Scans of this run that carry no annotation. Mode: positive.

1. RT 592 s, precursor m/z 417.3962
[149.020,87]
[150.022,78]
[155.105,78]
[192.938,76]
[197.057,98]
[198.061,80]
[222.085,84]
[229.078,100]
[279.138,76]
[370.039,76]
[376.370,87]
[401.249,85]
[415.174,80]
[415.290,96]

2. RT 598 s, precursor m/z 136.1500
[72.909,12]
[107.073,12]
[119.067,21]
[120.080,14]
[121.089,100]
[122.076,12]
[124.079,12]

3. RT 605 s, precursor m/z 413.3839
[133.103,22]
[149.054,17]
[163.075,18]
[189.013,22]
[205.120,20]
[215.244,20]
[240.205,18]
[247.068,24]
[298.188,17]
[364.916,27]
[371.163,17]
[397.329,21]
[410.467,100]
[411.472,59]

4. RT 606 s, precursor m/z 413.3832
[113.020,45]
[115.076,45]
[136.111,42]
[175.070,45]
[239.154,50]
[241.972,48]
[243.143,46]
[250.099,63]
[301.139,84]
[313.216,50]
[361.780,46]
[410.473,93]
[411.233,45]
[411.467,100]

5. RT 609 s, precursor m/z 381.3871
[144.113,76]
[203.175,90]
[221.137,71]
[226.952,84]
[259.077,73]
[264.935,88]
[311.128,100]
[379.183,65]

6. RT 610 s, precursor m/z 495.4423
[108.081,29]
[158.963,54]
[226.950,100]
[238.149,21]
[243.124,21]
[363.784,24]
[369.185,27]
[413.262,23]
[427.215,28]
[430.921,21]
[439.250,21]
[474.319,21]
[492.553,29]
[493.552,33]

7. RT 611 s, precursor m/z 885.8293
[413.265,38]
[414.268,14]
[495.299,100]
[496.300,41]
[497.304,5]

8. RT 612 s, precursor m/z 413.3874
[171.004,6]
[189.014,9]
[301.140,100]
[302.144,14]

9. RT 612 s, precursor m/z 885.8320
[226.951,5]
[413.266,35]
[414.266,13]
[495.299,100]
[496.303,44]
[497.305,6]

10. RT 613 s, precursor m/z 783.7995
[301.145,9]
[306.893,4]
[393.296,100]
[394.298,28]
[413.263,62]
[414.271,11]
[415.267,9]

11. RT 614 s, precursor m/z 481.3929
[94.064,5]
[413.266,100]
[414.269,28]
[415.268,6]

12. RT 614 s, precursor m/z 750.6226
[158.962,10]
[226.950,13]
[362.923,4]
[693.346,9]
[709.381,100]
[710.382,53]
[711.380,43]
[712.382,25]
[713.378,7]

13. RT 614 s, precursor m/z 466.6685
[139.073,65]
[197.976,53]
[243.287,61]
[265.954,49]
[286.042,53]
[413.262,59]
[427.270,100]
[463.296,53]
[464.285,57]

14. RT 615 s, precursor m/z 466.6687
[149.037,65]
[151.143,58]
[176.024,52]
[188.066,52]
[197.006,51]
[227.956,48]
[252.879,51]
[265.959,79]
[327.932,53]
[343.104,52]
[395.146,48]
[427.281,75]
[463.306,91]
[464.310,100]

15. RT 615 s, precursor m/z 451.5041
[413.266,100]
[414.267,15]

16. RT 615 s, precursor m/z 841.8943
[158.962,10]
[225.099,6]
[226.952,12]
[227.956,10]
[301.138,14]
[413.265,100]
[414.269,39]
[415.276,7]
[430.917,11]
[451.375,69]
[452.382,19]
[455.276,19]
[566.894,8]
[568.895,7]

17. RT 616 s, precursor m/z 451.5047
[135.079,5]
[193.123,6]
[222.156,5]
[284.811,5]
[301.143,10]
[369.120,7]
[381.303,5]
[393.191,5]
[413.265,100]
[413.312,7]
[414.271,36]
[434.319,5]
[449.721,7]
[449.764,7]

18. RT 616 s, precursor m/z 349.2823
[122.120,60]
[142.125,95]
[148.937,56]
[149.022,53]
[153.165,45]
[195.122,54]
[237.167,49]
[253.116,45]
[281.907,58]
[347.169,100]
[347.259,63]

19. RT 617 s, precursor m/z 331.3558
[129.988,53]
[150.891,32]
[183.165,39]
[189.124,32]
[197.979,53]
[219.991,45]
[269.261,37]
[295.895,38]
[329.083,27]
[329.107,49]
[329.175,38]
[329.244,100]

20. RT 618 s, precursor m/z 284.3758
[128.145,68]
[139.107,83]
[168.977,87]
[215.058,100]
[266.298,70]
[267.279,75]
[268.253,66]
[282.279,87]

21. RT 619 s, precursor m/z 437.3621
[145.085,72]
[149.025,100]
[177.119,81]
[207.137,89]
[272.089,75]
[322.215,83]
[350.132,80]
[372.186,67]
[393.302,73]
[406.709,67]
[421.144,73]
[434.292,69]
[435.302,81]
[435.353,98]

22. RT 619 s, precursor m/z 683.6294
[158.961,78]
[159.078,58]
[226.950,100]
[303.157,51]
[309.320,46]
[388.858,47]
[389.370,43]
[447.363,45]
[489.376,46]
[516.301,45]
[607.394,44]
[613.338,64]
[680.492,52]
[680.528,45]

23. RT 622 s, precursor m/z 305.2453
[130.988,62]
[149.023,67]
[188.124,54]
[211.999,59]
[221.978,64]
[238.189,46]
[245.227,46]
[260.929,46]
[263.277,62]
[265.140,55]
[267.934,55]
[293.961,50]
[303.145,100]
[303.192,54]

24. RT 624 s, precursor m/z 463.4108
[127.150,68]
[128.960,51]
[134.087,53]
[158.966,58]
[200.947,53]
[224.133,56]
[226.951,100]
[237.095,58]
[242.282,96]
[320.781,62]
[393.209,60]
[449.301,61]
[461.222,59]
[461.292,55]

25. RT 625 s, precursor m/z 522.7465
[111.082,59]
[122.095,94]
[165.012,71]
[203.916,62]
[233.107,65]
[270.309,61]
[273.117,74]
[287.133,68]
[320.867,100]
[321.870,61]
[488.338,71]
[520.448,62]
[520.809,61]
[521.227,65]

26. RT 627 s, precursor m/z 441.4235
[231.097,43]
[259.077,34]
[260.889,49]
[261.124,31]
[265.969,35]
[304.971,32]
[371.162,56]
[374.157,31]
[438.242,32]
[438.505,31]
[438.797,35]
[439.283,100]
[439.335,38]
[439.501,32]

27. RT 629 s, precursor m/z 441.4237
[143.069,54]
[218.917,49]
[275.109,54]
[304.905,52]
[313.100,49]
[315.153,66]
[353.673,54]
[378.879,70]
[405.376,52]
[438.197,53]
[438.242,52]
[439.240,70]
[439.282,100]
[439.328,90]

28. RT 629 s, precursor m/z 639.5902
[171.065,49]
[226.947,100]
[247.143,48]
[283.261,41]
[285.264,42]
[362.918,67]
[363.940,45]
[365.110,56]
[376.207,46]
[473.034,42]
[478.790,42]
[569.324,51]
[570.324,57]
[637.381,50]

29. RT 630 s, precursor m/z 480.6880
[209.042,14]
[240.266,12]
[242.283,20]
[243.292,22]
[254.279,17]
[256.303,22]
[308.190,13]
[311.135,12]
[413.262,16]
[414.266,19]
[437.364,12]
[441.298,100]
[441.403,13]
[442.293,24]

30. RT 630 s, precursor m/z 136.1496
[45.066,13]
[74.984,14]
[106.064,45]
[107.072,20]
[120.080,63]
[121.087,100]
[122.089,15]
[133.873,15]
[134.092,13]
[136.148,10]

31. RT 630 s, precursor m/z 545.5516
[124.085,54]
[186.892,54]
[226.951,63]
[418.282,90]
[419.289,66]
[441.288,79]
[447.231,58]
[447.896,55]
[460.290,56]
[477.250,58]
[479.103,55]
[481.253,61]
[511.401,56]
[543.370,100]

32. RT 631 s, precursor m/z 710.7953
[129.987,75]
[158.962,75]
[162.113,58]
[226.954,100]
[286.119,64]
[325.271,53]
[362.925,73]
[442.857,56]
[472.358,60]
[474.384,58]
[707.498,75]
[708.505,75]
[708.919,61]
[709.253,58]

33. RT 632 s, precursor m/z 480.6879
[217.134,6]
[228.271,7]
[231.875,7]
[243.289,13]
[256.292,11]
[259.086,6]
[264.929,7]
[313.079,8]
[383.724,7]
[413.264,14]
[441.295,100]
[442.298,20]
[443.302,6]
[478.376,7]

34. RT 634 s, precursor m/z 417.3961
[125.129,16]
[127.147,19]
[137.060,16]
[149.022,100]
[168.036,17]
[193.115,16]
[213.069,16]
[282.944,16]
[293.125,17]
[293.179,20]
[303.905,21]
[317.091,25]
[373.234,20]
[415.178,19]

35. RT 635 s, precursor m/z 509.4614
[122.105,21]
[177.114,20]
[276.885,14]
[325.121,13]
[327.200,14]
[441.294,100]
[442.299,47]
[450.237,15]
[462.174,14]
[471.108,16]
[506.927,14]
[507.123,17]
[507.326,74]
[507.809,14]

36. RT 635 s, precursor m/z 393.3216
[109.101,32]
[137.057,81]
[137.129,50]
[149.019,100]
[161.093,52]
[163.076,57]
[163.110,33]
[189.092,55]
[191.103,43]
[203.100,48]
[241.123,59]
[273.186,34]
[313.212,69]
[391.232,44]

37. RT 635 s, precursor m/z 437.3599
[149.022,55]
[150.027,61]
[165.012,51]
[165.088,59]
[320.860,46]
[322.142,48]
[358.272,49]
[371.169,100]
[391.256,71]
[399.795,51]
[434.975,66]
[435.211,47]
[435.276,49]
[435.332,57]

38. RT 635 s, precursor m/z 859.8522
[165.019,5]
[171.021,5]
[226.953,7]
[315.158,7]
[362.924,7]
[430.922,5]
[439.286,11]
[441.295,100]
[442.298,33]
[442.892,5]
[443.299,8]
[449.916,5]
[537.939,5]
[713.291,5]

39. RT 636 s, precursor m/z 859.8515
[200.955,4]
[439.279,5]
[441.298,100]
[442.300,27]
[443.303,8]

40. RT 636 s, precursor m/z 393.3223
[96.089,27]
[119.086,28]
[137.059,100]
[147.116,37]
[163.076,45]
[175.147,31]
[189.090,49]
[203.106,40]
[203.178,38]
[217.120,36]
[256.157,29]
[257.153,27]
[259.237,35]
[391.192,33]

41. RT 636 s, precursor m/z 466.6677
[158.965,27]
[175.954,29]
[203.039,32]
[213.017,27]
[214.265,33]
[265.958,45]
[275.170,34]
[283.176,30]
[364.028,30]
[427.283,100]
[428.278,42]
[463.779,60]
[464.310,44]
[464.776,52]

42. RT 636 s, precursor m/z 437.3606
[167.007,75]
[184.888,88]
[185.898,71]
[218.921,78]
[235.046,100]
[242.279,68]
[314.140,75]
[315.150,70]
[318.081,97]
[320.853,68]
[352.273,75]
[376.270,81]
[434.278,75]
[435.200,68]

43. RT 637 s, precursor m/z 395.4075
[123.117,15]
[137.059,100]
[161.132,18]
[163.076,18]
[175.148,28]
[177.162,20]
[189.086,16]
[231.137,22]
[255.135,15]
[257.162,16]
[259.243,30]
[313.214,31]
[314.215,15]
[393.213,60]

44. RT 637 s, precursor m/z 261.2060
[121.102,83]
[147.112,87]
[185.099,92]
[203.178,77]
[259.086,100]
[259.128,87]
[259.161,79]
[259.237,90]
[259.286,69]

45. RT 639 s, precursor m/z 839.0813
[158.963,6]
[226.951,32]
[294.933,6]
[362.920,8]
[417.273,9]
[430.918,11]
[441.296,100]
[442.302,51]
[443.302,11]
[540.910,5]
[549.039,5]
[566.885,7]
[634.868,5]
[702.861,11]

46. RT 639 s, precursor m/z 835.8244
[226.950,23]
[362.922,7]
[417.274,8]
[430.917,4]
[431.919,4]
[441.296,100]
[442.299,39]
[443.301,5]
[634.873,4]
[702.864,6]

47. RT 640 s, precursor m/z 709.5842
[100.107,31]
[107.966,32]
[158.964,89]
[184.890,33]
[200.120,32]
[226.953,100]
[252.885,41]
[291.098,31]
[294.931,44]
[309.197,28]
[323.161,27]
[537.926,31]
[572.202,27]
[707.446,35]

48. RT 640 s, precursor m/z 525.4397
[108.078,18]
[126.034,18]
[184.894,20]
[196.930,20]
[252.880,38]
[254.295,19]
[283.261,21]
[456.846,28]
[458.934,19]
[464.512,20]
[522.594,100]
[523.357,19]
[523.592,36]
[523.637,27]

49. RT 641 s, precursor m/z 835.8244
[226.951,63]
[336.841,12]
[362.918,11]
[404.909,12]
[418.275,12]
[430.921,14]
[441.294,100]
[442.303,50]
[443.302,20]
[498.900,13]
[566.885,20]
[567.874,11]
[702.861,27]
[703.867,13]

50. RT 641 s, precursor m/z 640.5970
[158.965,54]
[226.950,89]
[232.068,61]
[243.938,56]
[269.159,60]
[283.268,88]
[312.303,100]
[328.934,55]
[432.916,82]
[472.899,52]
[554.863,65]
[566.898,62]
[588.538,55]
[637.407,52]

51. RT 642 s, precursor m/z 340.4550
[135.011,68]
[204.957,51]
[207.873,64]
[240.239,71]
[283.865,72]
[294.882,78]
[295.166,51]
[301.202,51]
[310.286,53]
[322.975,60]
[325.142,65]
[326.216,51]
[327.204,100]
[338.161,53]

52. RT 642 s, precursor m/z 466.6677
[149.022,38]
[173.014,32]
[226.952,34]
[240.288,46]
[242.285,60]
[265.960,100]
[285.164,45]
[293.177,47]
[295.176,36]
[333.051,42]
[420.314,73]
[427.284,50]
[429.403,34]
[463.776,58]

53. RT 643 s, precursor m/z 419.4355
[125.129,7]
[127.147,17]
[149.023,100]
[150.026,12]
[156.093,8]
[158.967,10]
[167.033,15]
[189.099,9]
[226.952,8]
[275.169,6]
[293.180,15]
[349.182,9]
[417.148,9]
[417.277,22]

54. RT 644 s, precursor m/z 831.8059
[226.953,19]
[258.975,10]
[269.156,10]
[320.866,10]
[329.163,12]
[413.258,34]
[416.185,10]
[417.263,10]
[420.883,10]
[441.296,100]
[442.304,17]
[443.303,10]
[488.795,11]
[608.772,11]

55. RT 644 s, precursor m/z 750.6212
[181.090,4]
[226.949,7]
[337.105,5]
[655.314,4]
[683.477,4]
[693.352,11]
[709.381,100]
[710.386,75]
[711.380,60]
[712.386,22]
[713.388,5]
[747.517,4]

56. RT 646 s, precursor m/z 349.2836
[158.962,53]
[160.126,39]
[231.025,42]
[263.006,43]
[305.167,60]
[347.136,73]
[347.169,49]
[347.208,57]
[347.262,100]

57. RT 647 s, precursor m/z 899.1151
[158.964,6]
[200.955,6]
[226.955,12]
[241.079,6]
[265.964,5]
[430.920,7]
[441.292,9]
[480.550,100]
[480.822,6]
[481.551,25]
[482.531,17]
[483.525,11]
[485.322,9]
[566.886,9]

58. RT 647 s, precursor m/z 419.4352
[121.026,9]
[127.146,36]
[128.152,13]
[143.996,7]
[149.021,100]
[150.027,8]
[151.023,8]
[153.062,7]
[167.034,19]
[241.171,8]
[275.164,18]
[349.186,12]
[416.432,8]
[417.160,8]

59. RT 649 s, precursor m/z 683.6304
[200.957,60]
[200.985,80]
[226.951,96]
[230.111,65]
[259.134,69]
[261.101,68]
[390.838,69]
[394.039,61]
[430.083,96]
[641.120,65]
[664.638,61]
[675.464,89]
[681.377,100]
[681.502,69]

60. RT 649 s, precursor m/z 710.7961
[158.909,32]
[158.964,65]
[175.146,37]
[226.951,100]
[277.083,36]
[294.932,48]
[296.229,32]
[310.184,35]
[323.157,32]
[437.880,30]
[441.306,56]
[485.921,39]
[551.339,41]
[691.496,31]

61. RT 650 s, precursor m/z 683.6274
[175.958,47]
[197.976,40]
[226.947,100]
[265.149,35]
[265.958,63]
[362.930,50]
[420.894,36]
[441.300,35]
[545.920,42]
[593.439,45]
[613.351,39]
[681.363,47]
[681.414,40]
[683.632,50]

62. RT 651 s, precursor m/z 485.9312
[227.953,8]
[271.164,8]
[311.016,8]
[352.897,13]
[420.347,9]
[441.296,20]
[442.301,100]
[443.299,28]
[444.302,10]
[482.517,10]
[482.551,14]
[483.269,18]
[483.353,8]
[483.528,15]

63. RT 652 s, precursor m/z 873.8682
[158.966,9]
[226.951,10]
[265.966,8]
[342.721,7]
[362.922,9]
[441.296,100]
[442.300,38]
[442.356,10]
[453.298,9]
[455.313,61]
[456.310,24]
[457.266,26]
[605.894,12]
[770.856,7]

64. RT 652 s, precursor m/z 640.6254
[226.951,100]
[265.250,34]
[265.970,31]
[283.260,83]
[286.277,32]
[362.928,43]
[379.918,30]
[393.191,31]
[569.323,29]
[585.878,33]
[605.326,32]
[637.396,40]
[637.539,33]
[638.957,31]

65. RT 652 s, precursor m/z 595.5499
[166.090,72]
[173.080,58]
[185.890,64]
[226.949,100]
[271.181,60]
[441.292,69]
[458.044,68]
[486.203,68]
[525.276,90]
[526.288,67]
[527.309,60]
[540.893,70]
[564.358,67]
[575.579,67]

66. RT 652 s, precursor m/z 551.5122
[111.080,52]
[130.157,77]
[210.123,63]
[226.949,47]
[243.942,100]
[265.169,45]
[318.166,46]
[430.916,51]
[442.293,47]
[471.120,46]
[481.270,76]
[548.648,46]
[548.858,44]
[549.300,61]

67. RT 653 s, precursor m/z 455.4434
[129.014,48]
[189.012,52]
[199.064,49]
[212.106,50]
[253.009,49]
[270.277,55]
[289.086,55]
[324.035,46]
[386.169,50]
[390.187,63]
[412.301,52]
[413.281,64]
[453.234,69]
[453.294,100]

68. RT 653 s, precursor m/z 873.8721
[158.963,10]
[226.949,26]
[315.161,9]
[362.922,8]
[431.956,7]
[441.296,98]
[442.297,33]
[443.302,7]
[453.292,14]
[455.313,100]
[456.315,17]
[457.273,23]
[457.320,9]
[459.253,9]

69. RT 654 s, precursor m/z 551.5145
[136.136,55]
[174.934,51]
[191.108,55]
[199.053,64]
[265.957,57]
[282.310,58]
[287.153,58]
[298.330,57]
[340.353,100]
[347.186,52]
[347.913,52]
[441.295,86]
[481.263,75]
[492.551,81]

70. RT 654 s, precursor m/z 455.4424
[171.013,32]
[189.012,34]
[276.124,29]
[315.151,34]
[320.864,71]
[371.158,43]
[413.268,83]
[414.271,32]
[452.300,33]
[452.478,33]
[453.198,72]
[453.260,32]
[453.298,100]
[453.791,31]

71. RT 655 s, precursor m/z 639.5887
[158.964,50]
[175.041,43]
[214.148,40]
[225.111,41]
[226.946,91]
[232.976,45]
[265.963,100]
[300.961,44]
[311.289,56]
[371.081,42]
[556.234,44]
[569.311,51]
[603.398,53]
[637.965,41]

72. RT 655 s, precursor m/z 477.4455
[141.159,26]
[208.999,30]
[226.954,26]
[229.271,27]
[242.276,45]
[256.261,29]
[284.291,28]
[337.161,31]
[441.297,100]
[441.348,42]
[474.282,27]
[474.815,32]
[475.240,31]
[475.278,31]

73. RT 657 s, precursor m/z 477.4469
[149.025,28]
[212.236,34]
[228.231,45]
[243.286,31]
[249.146,26]
[275.011,28]
[327.831,28]
[371.157,28]
[423.216,27]
[441.292,100]
[459.284,37]
[474.095,29]
[474.819,35]
[475.100,35]

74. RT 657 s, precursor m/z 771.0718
[109.128,18]
[158.966,26]
[226.950,100]
[352.880,20]
[419.293,19]
[497.137,22]
[498.906,66]
[566.891,61]
[634.868,29]
[635.882,22]
[767.488,23]
[767.529,26]
[768.499,46]
[769.436,25]

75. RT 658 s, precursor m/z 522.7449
[182.895,22]
[184.885,27]
[269.869,21]
[270.315,29]
[320.859,28]
[365.287,20]
[422.494,21]
[441.297,20]
[455.316,87]
[456.320,100]
[457.309,20]
[480.515,46]
[481.530,25]
[501.392,22]

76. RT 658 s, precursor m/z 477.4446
[155.103,46]
[159.126,39]
[172.114,42]
[203.071,44]
[228.266,39]
[240.274,48]
[271.968,50]
[275.167,49]
[294.197,49]
[413.257,40]
[441.296,100]
[459.283,79]
[475.098,65]
[475.303,41]

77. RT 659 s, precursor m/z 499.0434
[158.963,20]
[175.015,8]
[226.952,100]
[227.954,7]
[294.935,10]
[306.908,5]
[362.925,24]
[363.929,7]
[430.920,12]
[441.298,14]
[455.315,92]
[456.317,56]
[457.317,5]
[494.559,6]

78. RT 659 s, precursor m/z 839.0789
[158.965,29]
[226.951,100]
[265.961,17]
[360.904,12]
[362.933,13]
[430.913,37]
[498.894,12]
[566.885,51]
[634.868,12]
[702.867,54]
[703.868,15]
[771.493,16]
[772.494,15]
[837.556,22]

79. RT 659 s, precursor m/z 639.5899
[136.121,45]
[139.127,36]
[214.152,37]
[226.950,56]
[227.951,36]
[283.259,38]
[311.288,34]
[441.237,40]
[472.185,35]
[509.449,47]
[569.317,100]
[595.577,35]
[617.436,37]
[637.398,66]

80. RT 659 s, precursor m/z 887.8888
[158.980,8]
[226.950,37]
[329.172,10]
[362.918,8]
[455.315,100]
[456.318,46]
[457.271,13]
[457.319,20]
[471.288,8]
[473.277,10]
[481.365,8]
[515.882,10]
[859.053,9]
[885.636,11]

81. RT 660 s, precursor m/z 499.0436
[158.961,21]
[184.887,11]
[226.951,100]
[265.965,7]
[294.936,7]
[320.858,7]
[362.924,13]
[411.163,8]
[411.288,8]
[455.313,94]
[456.314,85]
[458.310,7]
[497.231,14]
[497.315,8]

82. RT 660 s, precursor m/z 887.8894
[226.951,14]
[315.157,5]
[455.311,100]
[456.316,34]
[471.283,7]

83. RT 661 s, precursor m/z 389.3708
[149.020,92]
[168.142,98]
[184.891,94]
[216.024,81]
[253.069,85]
[295.190,81]
[301.113,87]
[311.213,88]
[325.279,85]
[359.213,85]
[371.228,96]
[371.280,88]
[374.234,85]
[387.258,100]

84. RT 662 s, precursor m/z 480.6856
[96.083,6]
[228.230,12]
[228.267,5]
[254.282,5]
[256.260,14]
[256.294,6]
[257.268,8]
[284.299,8]
[285.282,6]
[354.973,5]
[441.296,100]
[442.301,39]
[459.305,6]
[478.331,7]

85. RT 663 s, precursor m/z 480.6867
[200.197,5]
[201.170,5]
[226.948,12]
[228.232,6]
[242.285,7]
[256.263,16]
[285.293,5]
[417.291,6]
[433.325,12]
[441.297,100]
[442.297,19]
[442.436,5]
[443.306,6]
[478.134,6]

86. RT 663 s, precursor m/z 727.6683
[213.128,52]
[226.947,100]
[294.933,47]
[320.863,48]
[362.916,58]
[443.919,53]
[455.315,89]
[456.842,54]
[657.376,49]
[685.434,85]
[686.428,77]
[687.447,56]
[724.524,58]
[725.411,80]

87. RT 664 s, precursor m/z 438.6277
[187.225,100]
[207.192,98]
[226.959,92]
[233.983,71]
[256.258,81]
[300.965,71]
[315.156,73]
[320.774,84]
[341.118,73]
[351.101,78]
[371.167,87]
[435.242,89]
[436.289,86]
[436.391,78]

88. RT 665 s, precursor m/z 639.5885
[156.078,72]
[227.209,73]
[228.143,72]
[242.899,69]
[255.058,67]
[275.151,68]
[283.261,100]
[284.252,69]
[505.374,70]
[553.294,100]
[569.307,93]
[621.615,73]
[637.349,94]
[637.402,82]

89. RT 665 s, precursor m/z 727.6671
[158.961,60]
[179.069,52]
[226.951,86]
[294.936,79]
[309.212,52]
[313.249,58]
[455.313,73]
[457.208,51]
[622.186,52]
[663.637,51]
[685.436,67]
[685.485,52]
[686.434,100]
[727.658,60]

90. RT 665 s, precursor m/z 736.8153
[164.931,28]
[226.953,100]
[228.952,23]
[236.140,22]
[301.974,27]
[335.052,23]
[362.935,28]
[404.918,22]
[428.338,24]
[430.914,55]
[634.866,22]
[669.583,24]
[733.383,25]
[734.531,41]

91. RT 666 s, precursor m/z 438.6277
[165.086,57]
[214.266,78]
[215.252,53]
[232.988,95]
[243.948,61]
[261.166,55]
[304.980,54]
[331.176,58]
[333.055,59]
[343.731,55]
[369.301,53]
[371.160,100]
[372.167,96]
[431.786,55]

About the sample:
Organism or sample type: Cyanobacteria
Mass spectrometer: maXis
Preparation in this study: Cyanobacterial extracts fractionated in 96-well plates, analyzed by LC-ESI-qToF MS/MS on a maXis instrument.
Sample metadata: method: LC-ESI-qToF MS/MS, maXis
Title: Cyanobacteria
Repository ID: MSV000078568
